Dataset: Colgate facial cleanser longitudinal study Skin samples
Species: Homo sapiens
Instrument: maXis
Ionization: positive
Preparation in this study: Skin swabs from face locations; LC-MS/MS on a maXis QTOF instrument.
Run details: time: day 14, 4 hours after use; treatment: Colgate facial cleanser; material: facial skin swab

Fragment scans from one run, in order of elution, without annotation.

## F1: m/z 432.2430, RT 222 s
(109.097 27.27), (125.099 29.76), (139.115 100.00), (155.110 44.63), (159.070 26.86), (173.117 59.08), (174.119 32.23), (197.123 29.35), (202.093 28.93), (211.137 40.09), (222.155 28.10), (232.110 32.64), (234.104 22.73), (235.092 23.56), (242.122 33.89), (253.145 24.79), (271.166 21.48), (277.210 33.47), (291.192 30.18), (293.201 39.67), (303.158 30.98), (311.223 91.31), (319.167 25.20), (329.096 25.61), (334.206 21.07), (389.203 26.44), (413.201 21.90), (430.229 21.48)

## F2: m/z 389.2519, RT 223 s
(89.064 6.85), (100.047 8.15), (149.026 20.31), (177.128 9.19), (179.101 6.47), (181.049 8.92), (183.121 5.18), (187.076 5.30), (191.181 8.28), (243.027 5.04), (261.222 6.73), (277.138 4.79), (291.192 3.23), (319.104 2.59), (329.210 5.30), (351.137 4.79), (353.161 4.79), (353.350 9.57), (354.260 6.99), (369.279 2.72), (370.215 6.99), (370.253 4.01), (372.263 4.53), (387.247 5.56), (389.251 100.00)

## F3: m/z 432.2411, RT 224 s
(99.082 10.96), (122.059 11.49), (138.021 12.55), (139.111 38.87), (147.053 10.78), (171.108 9.54), (173.118 53.37), (183.101 13.78), (193.087 13.43), (207.058 11.83), (242.134 13.26), (243.124 12.37), (247.094 11.66), (260.134 36.40), (264.124 17.66), (265.106 11.66), (273.171 12.37), (293.211 59.52), (303.232 11.66), (305.179 11.83), (311.222 23.67), (313.230 14.49), (353.244 10.07), (372.956 12.01), (379.205 10.60), (430.159 10.07), (430.306 12.01), (432.237 100.00)

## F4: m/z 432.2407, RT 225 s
(93.068 6.54), (139.113 8.54), (140.146 5.27), (141.115 8.00), (157.105 6.09), (158.055 6.36), (163.115 5.27), (165.126 4.90), (173.123 19.53), (191.074 7.09), (194.118 5.27), (212.157 5.81), (217.107 6.27), (223.150 5.27), (240.097 10.17), (241.131 7.45), (242.118 7.72), (268.104 7.54), (281.202 6.90), (293.212 9.17), (311.220 18.08), (312.234 5.09), (368.234 7.90), (386.241 5.91), (411.182 6.81), (414.234 10.72), (416.241 6.90), (432.240 100.00)

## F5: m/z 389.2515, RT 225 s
(99.085 17.38), (121.038 13.72), (143.065 20.12), (149.016 32.32), (178.076 20.73), (185.080 22.56), (221.090 20.42), (224.161 16.47), (241.170 21.03), (256.119 17.69), (259.116 18.60), (279.225 24.39), (311.140 17.08), (331.226 15.86), (336.255 31.71), (341.067 14.64), (342.238 20.12), (349.188 13.42), (352.246 67.09), (353.105 14.64), (353.226 34.16), (354.262 49.39), (370.203 14.03), (371.208 16.47), (372.275 15.86), (387.124 20.42), (387.239 44.51), (389.250 100.00)

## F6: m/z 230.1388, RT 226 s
(139.053 20.23), (155.111 3.93), (184.080 25.00), (195.137 10.68), (215.129 18.54), (230.138 100.00)

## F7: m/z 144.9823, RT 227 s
(121.966 64.40), (144.985 100.00)

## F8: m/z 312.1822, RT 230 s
(125.092 17.44), (147.054 17.08), (159.115 12.81), (161.131 33.44), (165.163 20.99), (173.130 25.27), (179.067 19.57), (181.125 19.92), (183.117 20.28), (184.096 27.04), (187.108 17.44), (211.074 17.44), (212.176 20.28), (219.137 95.04), (220.145 13.52), (225.097 19.57), (247.112 13.52), (251.162 15.66), (251.240 14.95), (266.173 38.79), (270.169 20.64), (275.199 37.36), (277.181 33.80), (277.208 20.64), (279.230 15.30), (289.268 22.42), (293.217 100.00), (294.214 23.49)

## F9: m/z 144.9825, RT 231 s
(117.069 15.95), (121.967 68.80), (122.104 4.61), (144.980 100.00)

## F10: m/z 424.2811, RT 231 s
(99.042 9.04), (110.071 11.99), (114.087 8.49), (127.074 10.52), (158.090 8.12), (177.126 12.55), (202.111 14.76), (206.066 10.52), (209.068 9.41), (221.070 8.49), (221.136 8.86), (223.093 16.60), (225.114 18.82), (229.119 14.21), (236.140 10.88), (237.146 15.12), (239.093 10.15), (246.140 9.59), (315.202 9.22), (350.244 8.49), (378.275 21.22), (379.275 8.49), (407.110 12.36), (407.192 11.25), (409.179 11.81), (409.271 9.59), (422.289 12.55), (424.283 100.00)

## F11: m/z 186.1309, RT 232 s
(93.072 14.22), (97.102 17.15), (107.088 19.67), (111.083 40.58), (125.097 100.00), (126.102 20.08), (127.091 7.53), (139.079 13.60), (140.110 14.86), (163.115 91.02), (164.081 15.06), (167.108 11.30), (180.017 12.76), (181.130 38.28), (186.131 64.84)

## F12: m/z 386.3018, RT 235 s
(135.116 12.08), (137.093 13.77), (153.058 13.28), (160.138 62.55), (161.135 17.15), (168.106 11.60), (199.183 81.40), (200.185 30.44), (211.092 11.35), (227.178 100.00), (228.181 43.97), (229.192 19.08), (235.099 9.91), (240.131 11.11), (244.085 8.70), (250.070 14.01), (268.136 13.05), (273.212 18.36), (284.259 32.86), (290.071 17.87), (296.194 11.35), (306.145 16.66), (307.062 14.01), (333.125 11.11), (335.155 11.83), (361.865 8.45), (384.252 20.78), (386.304 58.20)

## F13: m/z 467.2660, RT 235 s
(97.065 40.48), (110.070 64.29), (156.078 57.95), (157.077 49.22), (177.133 42.08), (208.066 39.68), (266.078 37.31), (269.104 46.83), (272.113 50.00), (276.134 34.93), (293.190 51.60), (293.221 36.51), (294.139 74.61), (295.144 35.73), (305.215 42.85), (318.205 36.51), (349.201 47.63), (365.824 40.48), (370.282 38.11), (391.190 38.11), (417.268 38.91), (420.244 56.35), (422.311 53.20), (433.294 39.68), (445.172 53.20), (449.225 44.45), (450.207 37.31), (465.257 100.00)

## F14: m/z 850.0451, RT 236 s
(216.944 5.20), (227.923 8.62), (246.924 6.49), (248.921 4.99), (276.977 4.35), (290.005 6.20), (297.903 4.78), (300.925 4.63), (331.001 5.27), (341.907 5.20), (351.228 4.56), (369.136 5.99), (501.248 4.56), (523.963 4.63), (543.962 5.92), (563.961 6.98), (568.260 4.63), (635.964 4.70), (655.974 4.78), (675.975 14.39), (807.999 100.00), (809.000 21.31), (832.490 5.92), (850.050 54.44)

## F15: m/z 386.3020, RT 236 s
(109.068 17.59), (151.035 20.69), (160.142 34.13), (161.132 25.17), (167.036 14.83), (177.104 32.08), (181.120 17.59), (189.112 23.79), (199.175 26.56), (200.169 22.41), (211.138 16.89), (227.179 100.00), (228.178 18.27), (266.176 16.89), (266.250 22.75), (273.224 28.61), (284.259 19.31), (284.274 27.25), (289.167 14.48), (292.989 18.62), (295.233 21.73), (306.080 16.21), (323.100 16.55), (329.190 14.48), (342.241 13.45), (349.195 17.24), (352.258 16.55), (384.200 17.59)

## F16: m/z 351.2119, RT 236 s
(101.061 17.98), (104.048 7.14), (135.084 15.76), (159.083 18.97), (171.013 8.37), (185.097 14.04), (185.136 11.58), (193.034 7.64), (208.081 22.41), (222.126 25.12), (243.047 12.56), (251.070 10.35), (265.108 10.84), (280.212 11.82), (285.168 2.71), (293.202 11.33), (313.234 11.33), (327.003 10.59), (327.170 14.53), (333.171 12.07), (333.213 14.78), (349.205 24.88), (349.424 5.17), (351.217 100.00)

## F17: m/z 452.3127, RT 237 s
(96.087 4.22), (110.069 13.51), (121.043 6.02), (139.053 5.76), (169.089 4.99), (173.117 7.23), (177.051 5.25), (179.112 6.45), (184.210 4.82), (191.106 4.22), (195.144 4.13), (209.165 5.94), (218.146 5.08), (251.120 5.16), (252.126 7.23), (277.238 4.22), (308.226 6.45), (309.167 4.39), (311.137 8.61), (311.224 22.03), (313.243 7.14), (322.221 4.65), (327.068 4.04), (406.317 10.41), (433.267 5.68), (438.241 4.30), (450.254 6.28), (452.313 100.00)

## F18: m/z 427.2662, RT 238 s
(93.066 6.12), (109.065 4.47), (129.055 6.21), (159.079 5.75), (175.130 4.93), (186.113 5.21), (190.070 5.94), (196.068 6.03), (214.112 6.39), (221.158 4.93), (237.114 4.84), (237.194 3.65), (245.086 3.65), (247.172 10.05), (269.187 5.84), (295.168 4.29), (313.235 4.29), (347.186 5.30), (366.282 4.66), (367.180 5.02), (380.286 5.02), (395.285 5.11), (397.128 6.21), (407.263 3.84), (410.281 8.04), (425.256 10.05), (425.292 4.57), (427.265 100.00)

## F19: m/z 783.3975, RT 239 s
(170.068 4.53), (181.052 6.54), (187.071 3.82), (210.166 3.95), (213.199 3.37), (220.222 4.40), (230.118 3.69), (254.104 4.47), (299.165 3.50), (331.107 4.28), (333.157 3.24), (337.239 5.83), (341.090 4.21), (347.094 3.24), (365.102 7.58), (401.179 3.69), (402.300 3.88), (403.108 6.74), (405.228 3.56), (413.226 3.63), (457.278 18.14), (458.293 4.14), (460.289 3.95), (619.331 11.66), (621.338 14.44), (622.354 3.88), (623.336 3.30), (783.400 100.00)

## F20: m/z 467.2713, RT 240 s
(105.073 9.56), (107.084 7.10), (113.099 10.79), (121.048 6.83), (125.103 6.42), (138.060 6.29), (156.080 9.16), (160.118 7.51), (167.043 6.83), (179.068 9.16), (187.100 6.70), (191.093 6.83), (195.085 8.33), (228.142 8.33), (252.128 7.51), (285.147 6.56), (305.148 7.24), (309.138 9.16), (367.197 11.07), (406.228 9.16), (422.299 7.10), (443.183 11.20), (449.262 14.76), (450.257 6.42), (450.285 6.42), (464.257 8.20), (465.278 16.13), (467.268 100.00)

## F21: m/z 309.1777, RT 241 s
(149.094 11.19), (167.108 12.27), (167.134 2.71), (181.096 14.26), (199.142 10.47), (220.141 9.56), (228.002 3.25), (234.206 6.32), (234.230 9.03), (246.151 14.62), (273.173 6.50), (285.072 7.58), (291.080 8.48), (291.205 24.73), (307.196 24.91), (309.181 100.00)

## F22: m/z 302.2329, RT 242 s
(85.027 24.49), (105.007 14.87), (121.102 9.46), (137.056 17.07), (175.146 3.21), (184.160 8.61), (226.177 15.20), (243.157 5.07), (245.172 17.07), (249.184 7.77), (256.189 9.63), (260.326 8.28), (261.075 2.87), (265.195 12.67), (273.114 9.12), (276.150 8.78), (284.192 15.20), (285.195 9.97), (286.196 7.77), (302.230 100.00)

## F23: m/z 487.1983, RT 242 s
(123.041 15.60), (133.029 12.05), (137.063 15.60), (159.079 12.52), (162.071 12.05), (171.083 29.54), (171.983 11.35), (177.008 10.64), (185.177 18.44), (202.115 12.77), (233.073 12.05), (245.118 15.12), (260.119 15.12), (262.115 11.35), (263.081 11.82), (270.143 17.49), (271.136 12.05), (325.150 100.00), (326.146 12.05), (329.206 14.89), (335.213 11.82), (426.289 10.40), (443.284 12.29), (450.294 11.58), (451.240 16.31), (452.270 16.55), (485.244 95.02), (485.358 11.58)

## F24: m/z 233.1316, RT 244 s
(81.069 13.04), (117.068 2.42), (178.074 12.29), (191.085 8.38), (192.088 8.19), (203.089 8.19), (204.101 11.55), (205.107 8.38), (218.107 8.38), (233.135 100.00)

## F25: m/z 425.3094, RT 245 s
(115.086 20.98), (117.091 54.44), (143.084 23.22), (145.097 29.03), (163.108 28.12), (175.070 21.42), (175.130 59.38), (177.055 28.12), (207.103 26.78), (209.074 21.88), (225.009 26.34), (226.158 21.42), (233.173 35.28), (235.129 29.91), (248.150 36.60), (265.075 22.33), (308.200 21.42), (317.199 24.11), (325.092 35.28), (361.109 23.66), (364.288 20.98), (365.203 24.55), (365.251 28.56), (371.238 29.47), (382.170 26.78), (407.196 23.22), (423.239 21.88), (425.306 100.00)

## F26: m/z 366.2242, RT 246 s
(151.080 10.73), (156.079 18.05), (159.080 14.64), (195.090 9.03), (204.984 14.39), (223.162 13.90), (225.114 12.44), (231.199 7.81), (237.148 14.15), (248.163 9.75), (257.044 5.85), (261.196 12.68), (263.167 20.24), (281.109 15.37), (282.130 22.19), (304.172 8.54), (308.226 4.39), (315.194 13.66), (323.040 14.39), (333.199 10.49), (333.233 7.32), (334.136 6.83), (346.130 13.42), (364.206 27.32), (364.291 11.71), (366.222 100.00)

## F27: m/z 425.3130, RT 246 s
(93.067 32.57), (117.090 100.00), (130.053 38.75), (139.069 40.30), (157.140 75.97), (159.098 46.50), (165.161 43.40), (169.008 36.44), (173.091 30.23), (175.135 55.05), (183.104 41.09), (199.107 51.95), (199.147 55.05), (225.145 55.05), (225.180 31.02), (262.213 40.30), (298.143 55.05), (300.265 44.95), (335.233 37.99), (339.216 27.13), (347.258 35.67), (381.144 35.67), (391.236 30.23), (405.271 40.30), (407.241 37.23), (408.273 51.16), (423.188 27.90), (423.230 48.05)

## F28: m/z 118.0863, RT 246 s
(100.077 16.86), (118.084 100.00)

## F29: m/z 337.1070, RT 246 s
(125.093 66.00), (131.083 56.01), (149.097 76.02), (156.075 38.99), (191.071 37.01), (195.126 48.00), (215.182 63.01), (219.025 59.00), (235.180 48.00), (277.136 54.99), (278.222 75.00), (288.154 52.00), (291.265 29.01), (294.235 49.02), (301.226 43.00), (307.095 48.00), (309.226 63.99), (317.218 49.02), (317.280 48.00), (318.232 98.98), (320.188 75.00), (331.220 100.00), (332.923 29.99), (335.190 24.00), (335.249 54.01)

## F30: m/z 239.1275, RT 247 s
(84.082 11.88), (95.085 6.57), (99.081 11.13), (105.035 4.17), (117.091 22.75), (163.077 100.00), (164.080 4.80), (181.078 7.71), (220.137 5.69), (221.112 7.33), (223.130 8.59), (239.126 9.61)
